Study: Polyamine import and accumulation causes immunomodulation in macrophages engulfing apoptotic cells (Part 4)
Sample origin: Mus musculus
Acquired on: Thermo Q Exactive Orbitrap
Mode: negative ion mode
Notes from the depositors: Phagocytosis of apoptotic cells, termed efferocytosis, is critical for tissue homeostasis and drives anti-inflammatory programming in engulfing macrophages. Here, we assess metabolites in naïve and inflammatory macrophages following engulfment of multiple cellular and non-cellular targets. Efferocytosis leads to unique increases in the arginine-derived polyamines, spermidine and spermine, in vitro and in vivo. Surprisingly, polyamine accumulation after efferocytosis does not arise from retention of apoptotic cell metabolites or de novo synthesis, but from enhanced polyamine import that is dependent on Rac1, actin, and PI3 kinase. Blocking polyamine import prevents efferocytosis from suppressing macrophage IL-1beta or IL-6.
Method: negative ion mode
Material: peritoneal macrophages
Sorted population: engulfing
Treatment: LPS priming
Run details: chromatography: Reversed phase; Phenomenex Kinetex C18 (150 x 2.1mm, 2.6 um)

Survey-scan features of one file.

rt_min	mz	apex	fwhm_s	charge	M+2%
4.19	160.953	7.6e3	3	-	-
4.21	103.017	1.1e4	6	-	-
4.21	147.019	9.3e3	5	-	-
4.21	109.022	9.3e3	3	-	-
4.21	131.035	3.4e4	4	-	-
4.21	100.998	3.0e4	4	-	-
4.21	101.981	1.4e4	20	-	-
4.21	133.922	1.0e4	28	-	-
4.21	174.985	8.2e3	5	-	-
4.21	124.998	7.8e3	4	-	-
4.22	128.958	1.2e4	21	-	-
4.22	139.039	9.7e3	6	-	-
4.23	102.026	8.4e3	5	-	-
4.23	232.924	7.4e3	3	-	-
4.24	273.883	8.1e3	5	-	-
4.25	145.024	1.0e4	9	-	-
4.25	88.047	8.0e3	13	-	-
4.25	204.903	7.5e3	4	-	-
4.26	116.932	3.9e4	8	-	-
4.26	254.960	1.9e4	20	-	-
4.26	118.968	9.8e3	14	-	-
4.27	232.965	3.2e4	11	-	-
4.27	214.939	1.0e4	8	-	-
4.27	160.953	8.0e3	6	-	-
4.27	144.974	7.6e3	3	-	-
4.28	181.008	2.3e4	17	-	-
4.29	164.956	5.3e4	23	-	-
4.29	204.970	2.7e4	11	-	-
4.29	240.945	2.5e4	30	-	-
4.29	126.995	1.0e4	15	-	-
4.29	143.020	9.9e3	10	-	-
4.29	276.991	9.5e3	6	-	-
4.29	208.920	9.1e3	5	-	-
4.29	154.995	8.4e3	10	-	-
4.30	218.949	6.5e4	16	-	-
4.30	180.972	2.4e4	17	-	-
4.30	258.942	1.2e4	9	-	-
4.30	256.926	1.1e4	17	-	-
4.30	80.000	8.8e3	11	-	-
4.30	200.954	6.5e3	3	-	-
4.31	230.955	1.6e4	17	-	-
4.31	248.960	1.3e4	11	-	-
4.31	223.019	1.2e4	9	-	-
4.31	247.082	1.0e4	11	-	-
4.31	164.977	9.2e3	6	-	-
4.31	194.988	3.2e4	11	-	-
4.31	209.003	2.0e4	11	-	-
4.31	124.003	1.8e4	9	-	-
4.31	286.937	1.6e4	7	-	-
4.31	220.965	1.5e4	15	-	-
4.31	262.976	1.4e4	9	-	-
4.31	244.970	1.0e4	22	-	-
4.31	129.004	9.1e3	13	-	-
4.31	200.910	8.7e3	5	-	-
4.31	117.037	8.3e3	4	-	-
4.31	125.059	8.2e3	7	-	-
4.32	109.043	6.7e3	5	-	-
4.33	116.932	2.9e4	6	-	-
4.33	168.972	1.2e4	14	-	-
4.33	246.981	8.5e3	3	-	-
4.33	157.010	8.4e3	11	-	-
4.33	90.026	8.2e3	8	-	-
4.33	233.066	7.8e3	14	-	-
4.33	236.870	7.5e3	11	-	-
4.34	232.045	8.1e3	6	-	-
4.34	426.021	6.6e3	3	-	-
4.35	127.005	7.8e3	4	-	-
4.35	130.956	6.7e3	3	-	-
4.36	153.054	9.2e4	37	-	-
4.36	154.927	1.6e4	21	-	-
4.36	234.980	1.2e4	9	-	-
4.36	159.101	1.1e4	14	-	-
4.36	214.939	9.1e3	11	-	-
4.36	136.961	9.0e3	13	-	-
4.36	78.984	9.0e3	7	-	-
4.36	186.938	8.3e3	10	-	-
4.36	262.927	6.1e3	4	-	-
4.36	111.026	1.4e4	17	-	-
4.36	139.002	1.2e4	35	-	-
4.36	159.040	1.1e4	3	-	-
4.36	158.943	8.8e3	6	-	-
4.36	68.997	6.0e3	3	-	-
4.37	166.956	1.0e4	8	-	-
4.37	86.006	7.4e3	6	-	-
4.38	116.924	3.2e4	4	-	-
4.38	138.018	2.9e4	54	-	-
4.38	131.045	1.5e4	12	-	-
4.38	125.042	1.5e4	15	-	-
4.38	185.045	1.5e4	33	-	-
4.38	109.984	1.0e4	8	-	-
4.40	169.049	3.1e4	37	-	-
4.40	156.990	9.4e3	14	-	-
4.41	103.016	9.7e3	21	-	-
4.42	83.026	1.5e4	2	-	-
4.42	90.026	8.0e3	4	-	-
4.44	116.932	2.9e4	13	-	-
4.44	154.058	8.1e3	8	-	-
4.44	148.039	7.6e3	4	-	-
4.44	186.076	7.5e3	18	-	-
4.44	167.056	6.9e3	3	-	-
4.44	208.920	6.9e3	4	-	-
4.44	204.903	6.7e3	5	-	-
4.44	96.976	3.5e4	6	-	-
4.44	97.011	9.1e3	16	-	-
4.44	93.995	8.5e3	4	-	-
4.45	124.003	1.9e4	17	-	-
4.45	232.045	8.1e3	13	-	-
4.45	164.977	7.0e3	6	-	-
4.46	184.076	7.9e3	8	-	-
4.46	155.106	7.4e3	12	-	-
4.46	505.987	6.9e3	4	-	-
4.47	194.056	8.5e3	8	-	-
4.47	111.038	8.4e3	10	-	-
4.47	174.933	8.1e3	7	-	-
4.47	121.058	8.1e3	4	-	-
4.47	123.030	7.6e3	4	-	-
4.47	174.985	7.5e3	8	-	-
4.47	135.038	7.0e3	8	-	-
4.47	116.923	3.3e4	28	-	-
4.47	159.101	1.1e4	6	-	-
4.47	116.985	7.5e3	6	-	-
4.47	242.872	7.0e3	5	-	-
4.47	200.910	6.6e3	6	-	-
4.47	223.019	6.4e3	3	-	-
4.48	116.932	2.8e4	18	-	-
4.48	80.000	7.6e3	9	-	-
4.49	201.039	1.6e4	38	-	-
4.49	143.020	6.0e3	3	-	-
4.50	124.015	1.5e4	24	-	-
4.50	154.989	5.6e3	7	-	-
4.51	149.023	7.8e3	14	-	-
4.51	118.898	5.3e3	2	-	-
4.53	154.995	7.9e3	5	-	-
4.53	93.044	7.2e3	7	-	-
4.53	126.995	7.2e3	9	-	-
4.54	154.935	9.3e3	12	-	-
4.54	154.974	8.2e3	10	-	-
4.54	177.040	7.8e3	8	-	-
4.54	123.044	7.4e3	4	-	-
4.54	165.077	7.4e3	4	-	-
4.54	145.069	7.0e3	10	-	-
4.54	196.928	6.1e3	5	-	-
4.54	110.031	5.4e3	5	-	-
4.55	66.016	6.5e3	4	-	-
4.56	112.022	7.9e3	22	-	-
4.56	133.981	6.9e3	4	-	-
4.56	227.201	6.0e3	4	-	-
4.57	189.077	7.3e3	5	-	-
4.57	158.955	6.2e3	7	-	-
4.57	121.059	6.1e3	5	-	-
4.58	129.004	7.7e3	4	-	-
4.58	109.043	6.1e3	17	-	-
4.59	96.976	3.2e4	5	-	-
4.59	103.017	1.1e4	21	-	-
4.59	136.961	7.4e3	13	-	-
4.59	109.022	7.1e3	6	-	-
4.59	174.933	6.6e3	15	-	-
4.59	157.920	6.2e3	3	-	-
4.60	117.931	6.0e3	3	-	-
4.61	78.984	7.0e3	12	-	-
4.61	174.985	6.8e3	5	-	-
4.62	200.910	7.4e3	5	-	-
4.63	147.030	7.1e3	17	-	-
4.64	112.988	1.1e4	14	-	-
4.64	177.077	8.2e3	18	-	-
4.64	158.943	8.0e3	29	-	-
4.64	164.977	7.4e3	6	-	-
4.64	112.980	1.4e4	12	-	-
4.64	160.953	8.0e3	11	-	-
4.64	165.077	7.9e3	12	-	-
4.64	143.020	7.3e3	9	-	-
4.64	142.040	6.3e3	12	-	-
4.64	256.902	5.9e3	3	-	-
4.64	196.868	5.7e3	4	-	-
4.65	201.905	6.7e3	16	-	-
4.65	93.044	6.0e3	4	-	-
4.66	90.026	6.9e3	12	-	-
4.66	97.011	6.3e3	2	-	-
4.67	214.939	8.4e3	6	-	-
4.67	220.965	7.8e3	18	-	-
4.67	123.030	7.1e3	11	-	-
4.67	196.894	6.4e3	3	-	-
4.67	205.072	5.8e3	4	-	-
4.67	239.871	7.9e3	10	-	-
4.67	177.040	7.7e3	10	-	-
4.67	130.956	7.6e3	9	-	-
4.67	117.931	7.3e3	3	-	-
4.68	176.045	8.4e3	19	-	-
4.68	155.106	6.5e3	4	-	-
4.68	96.031	6.3e3	4	-	-
4.69	154.935	7.9e3	13	-	-
4.69	194.056	7.0e3	11	-	-
4.69	244.970	6.6e3	4	-	-
4.70	96.976	4.1e4	15	-	-
4.70	154.974	7.7e3	6	-	-
4.70	101.042	5.8e3	4	-	-
4.71	158.955	6.3e3	6	-	-
4.71	133.981	5.2e3	4	-	-
4.72	184.076	8.2e3	9	-	-
4.72	154.989	6.5e3	10	-	-
